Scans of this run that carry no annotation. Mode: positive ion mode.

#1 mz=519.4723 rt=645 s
519.473: 100
517.462: 10
517.364: 19
517.286: 8
517.221: 9
516.367: 16
511.769: 13
490.866: 10
485.287: 10
477.309: 32
470.494: 10
461.767: 14
453.169: 9
441.305: 12
427.780: 10
399.884: 9
381.295: 12
270.315: 10
268.310: 12
253.288: 9
248.205: 10
235.116: 11
228.228: 10
226.952: 14
196.994: 10
182.884: 10
177.114: 11
133.096: 10

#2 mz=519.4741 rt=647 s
519.476: 100
517.829: 16
517.427: 15
517.375: 60
517.223: 12
516.515: 23
484.235: 15
481.000: 15
480.524: 15
477.303: 27
454.967: 15
441.292: 26
430.906: 21
429.280: 21
403.234: 16
372.157: 15
364.940: 15
334.120: 15
330.836: 20
318.106: 22
317.907: 17
309.167: 24
298.810: 17
270.316: 16
216.925: 15
174.910: 17
158.966: 15

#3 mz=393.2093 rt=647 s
393.210: 100
391.251: 8
390.193: 7
374.160: 7
346.804: 7
327.146: 10
325.060: 8
226.954: 12
190.993: 6
178.992: 8
162.978: 8
158.958: 7
153.042: 6
137.959: 8

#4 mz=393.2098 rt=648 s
393.209: 100
391.015: 4
390.378: 4
362.194: 4
358.799: 4
350.765: 5
349.324: 5
343.066: 4
334.753: 4
331.179: 4
327.160: 4
322.909: 4
314.693: 4
267.170: 4
262.890: 5
257.075: 5
254.148: 4
226.955: 11
208.864: 4
186.881: 4
184.900: 4
174.123: 4
172.112: 5
167.146: 5
158.964: 10
154.083: 4
149.024: 6
139.960: 5

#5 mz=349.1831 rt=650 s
349.185: 100
347.305: 4
347.255: 3
347.218: 2
347.164: 11
324.932: 3
281.939: 4
281.902: 2
281.004: 3
248.914: 3
231.084: 4
195.102: 3
173.080: 3
155.150: 3
151.101: 3

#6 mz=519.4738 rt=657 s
519.475: 100
517.811: 5
517.457: 43
517.373: 13
517.325: 6
517.305: 9
516.779: 4
516.514: 11
511.796: 5
502.282: 4
491.074: 4
485.800: 5
478.402: 4
477.307: 4
455.192: 5
452.949: 4
450.335: 4
437.158: 5
423.382: 6
394.225: 4
386.060: 5
385.189: 4
358.957: 4
351.037: 4
270.315: 6
253.209: 5
228.230: 4
226.944: 6

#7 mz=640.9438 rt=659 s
640.940: 38
639.405: 100
638.955: 15
638.613: 11
638.454: 10
638.398: 15
637.904: 9
637.630: 10
611.940: 9
611.413: 9
606.388: 9
572.930: 9
571.316: 8
569.339: 13
541.461: 8
504.966: 10
440.159: 8
402.431: 9
364.935: 12
353.054: 10
327.329: 9
318.318: 9
295.324: 11
243.953: 11
230.077: 9
226.947: 11
129.991: 8
108.083: 8

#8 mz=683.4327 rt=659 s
683.433: 100
681.605: 21
681.531: 14
681.400: 11
665.481: 9
652.926: 9
650.406: 9
640.924: 10
613.349: 9
520.599: 10
480.807: 12
453.868: 9
449.018: 9
431.442: 9
430.448: 20
428.418: 17
385.239: 9
380.387: 9
363.932: 11
317.116: 9
311.294: 10
287.072: 9
263.125: 9
254.938: 9
251.126: 10
226.950: 19
177.093: 9
105.069: 12

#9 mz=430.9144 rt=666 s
429.325: 22
429.285: 14
429.242: 14
429.197: 11
428.723: 9
428.377: 7
428.304: 5
374.264: 8
362.928: 5
358.991: 8
320.870: 9
318.997: 7
311.386: 8
294.979: 8
252.873: 6
247.103: 10
227.961: 9
226.952: 100
226.119: 8
222.135: 11
182.890: 8
159.974: 8
158.966: 15
149.025: 6
139.034: 7
119.955: 11
113.017: 9

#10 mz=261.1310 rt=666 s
261.131: 100
259.284: 4
259.180: 7
259.144: 5
245.304: 6
243.885: 4
192.873: 5
190.985: 5
178.984: 6
175.858: 6
173.111: 5

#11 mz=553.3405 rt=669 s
553.336: 13
551.831: 15
551.635: 41
551.352: 42
550.885: 9
550.632: 100
515.955: 8
508.541: 10
504.371: 8
501.145: 10
499.291: 14
498.281: 52
497.280: 98
492.547: 13
453.194: 8
445.285: 8
442.218: 8
441.219: 10
425.223: 9
386.173: 10
385.243: 12
367.430: 8
284.296: 8
256.265: 9
216.922: 8
186.088: 9
158.963: 8
127.157: 11

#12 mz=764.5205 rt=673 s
764.519: 100
762.684: 14
762.580: 24
762.514: 63
761.869: 13
761.694: 14
761.492: 36
760.514: 28
752.176: 11
632.559: 13
607.605: 11
525.851: 12
498.892: 11
458.463: 22
457.457: 13
456.459: 61
454.437: 12
430.913: 18
430.438: 25
429.428: 23
428.427: 34
426.763: 12
413.218: 11
353.016: 11
347.177: 11
310.874: 13
234.147: 11
226.949: 56

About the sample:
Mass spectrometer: maXis
Run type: blank
Method: LC-ESI-qToF MS/MS, maXis
Data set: Cyanobacteria
